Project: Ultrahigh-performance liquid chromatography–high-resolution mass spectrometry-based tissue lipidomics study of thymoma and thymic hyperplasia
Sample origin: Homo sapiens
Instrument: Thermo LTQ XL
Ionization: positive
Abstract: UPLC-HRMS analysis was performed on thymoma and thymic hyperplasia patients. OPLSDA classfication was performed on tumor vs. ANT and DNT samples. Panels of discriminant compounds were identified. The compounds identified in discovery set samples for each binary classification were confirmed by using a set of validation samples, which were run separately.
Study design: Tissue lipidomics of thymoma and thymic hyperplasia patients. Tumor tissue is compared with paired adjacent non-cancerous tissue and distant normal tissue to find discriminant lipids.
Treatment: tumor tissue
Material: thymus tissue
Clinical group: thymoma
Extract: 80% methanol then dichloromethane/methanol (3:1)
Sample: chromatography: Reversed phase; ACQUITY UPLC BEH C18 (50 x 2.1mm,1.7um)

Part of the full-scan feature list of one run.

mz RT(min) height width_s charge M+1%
760.642 15.41 1.5e4 35 1 54
607.559 15.41 7.1e3 6 - -
647.556 15.43 2.0e4 8 1 50
736.657 15.45 2.2e4 9 1 42
886.746 15.45 6.3e3 19 - -
660.663 15.45 5.6e3 8 1 66
679.706 15.46 7.2e4 7 1 39
684.611 15.46 3.1e4 23 1 44
761.661 15.46 5.9e3 7 - -
608.632 15.48 7.5e4 5 1 35
653.689 15.48 1.1e4 7 1 54
840.683 15.48 9.6e3 7 1 70
812.652 15.50 1.0e4 6 1 75
196.816 15.50 8.4e3 21 - -
872.707 15.50 7.4e3 9 1 60
710.627 15.52 1.8e4 15 1 36
940.793 15.52 1.8e4 15 1 65
874.320 15.52 1.7e4 10 1 66
912.761 15.52 9.9e3 16 1 65
764.674 15.55 2.4e4 9 1 48
151.061 15.55 6.4e3 105 - -
736.643 15.57 2.2e4 11 1 34
676.657 15.57 7.6e3 7 1 46
808.699 15.57 5.6e3 41 - -
103.111 15.59 8.4e4 28 - -
980.274 15.59 1.5e4 6 1 71
836.730 15.59 5.6e3 48 1 78
695.701 15.60 6.9e4 5 1 32
744.651 15.60 5.0e4 10 1 43
843.728 15.60 2.0e4 6 1 40
632.631 15.60 1.2e4 6 1 29
762.673 15.60 1.0e4 8 1 69
151.096 15.60 7.3e3 16 - -
198.701 15.60 5.5e3 14 - -
123.055 15.62 4.8e4 177 - -
699.594 15.62 4.3e4 10 1 35
906.772 15.62 1.1e4 11 1 60
824.730 15.62 7.0e3 21 1 59
672.624 15.62 5.7e3 6 - -
934.803 15.64 2.4e4 10 1 39
788.673 15.64 1.3e4 22 1 61
762.659 15.64 1.2e4 16 1 46
796.699 15.64 6.8e3 17 - -
265.195 15.64 6.4e3 147 - -
198.704 15.64 5.3e3 14 - -
136.061 15.66 1.1e4 29 - -
989.801 15.66 1.0e4 5 1 64
830.660 15.66 7.6e3 7 1 71
534.558 15.66 5.4e3 4 - -
100.075 15.66 5.4e3 111 - -
145.169 15.67 6.8e4 137 1 4
960.818 15.67 1.2e4 11 1 61
842.721 15.67 6.8e3 7 - -
130.086 15.69 2.1e4 118 - -
850.745 15.69 6.5e3 25 - -
698.626 15.69 6.3e3 16 - -
944.825 15.71 3.2e4 11 1 60
814.688 15.71 1.0e4 6 - -
196.817 15.71 7.8e3 5 - -
143.154 15.71 6.7e3 75 - -
890.778 15.73 2.4e4 15 - -
919.812 15.73 1.7e4 14 1 24
965.801 15.73 1.5e4 6 1 71
724.642 15.73 1.1e4 22 1 47
622.647 15.73 1.1e4 6 1 40
862.746 15.73 7.2e3 40 - -
916.794 15.74 4.0e4 19 1 54
760.859 15.74 5.7e3 9 1 61
889.765 15.76 8.4e3 24 - -
652.658 15.76 5.8e3 13 - -
436.341 15.78 8.4e4 77 - -
130.158 15.80 2.3e4 94 - -
114.065 15.83 8.7e3 124 - -
948.339 15.85 2.6e4 7 1 80
920.767 15.85 2.2e4 7 1 52
892.736 15.85 1.9e4 8 1 71
102.258 15.85 1.7e4 6 - -
750.657 15.85 1.3e4 14 1 52
102.369 15.85 1.3e4 6 - -
158.081 15.85 5.6e3 25 - -
102.480 15.87 8.7e3 4 - -
776.673 15.87 8.5e3 18 1 56
664.658 15.87 5.6e3 16 1 38
938.797 15.87 5.5e3 9 1 76
712.643 15.90 4.6e4 11 1 32
802.688 15.90 8.5e3 22 1 67
1055.294 15.90 7.4e3 6 1 76
1054.293 15.90 6.0e3 7 - -
740.674 15.92 4.6e4 8 - -
144.101 15.92 1.6e4 118 - -
891.781 15.92 1.1e4 37 - -
636.664 15.94 7.5e4 5 1 32
766.690 15.94 6.4e4 11 - -
738.659 15.94 5.6e4 11 1 36
681.720 15.94 1.0e4 6 1 48
865.765 15.95 6.1e3 32 - -
221.060 15.97 3.6e4 91 - -
743.615 15.97 6.2e3 30 1 53
892.793 15.99 1.5e4 32 - -
708.626 15.99 7.2e3 6 1 44
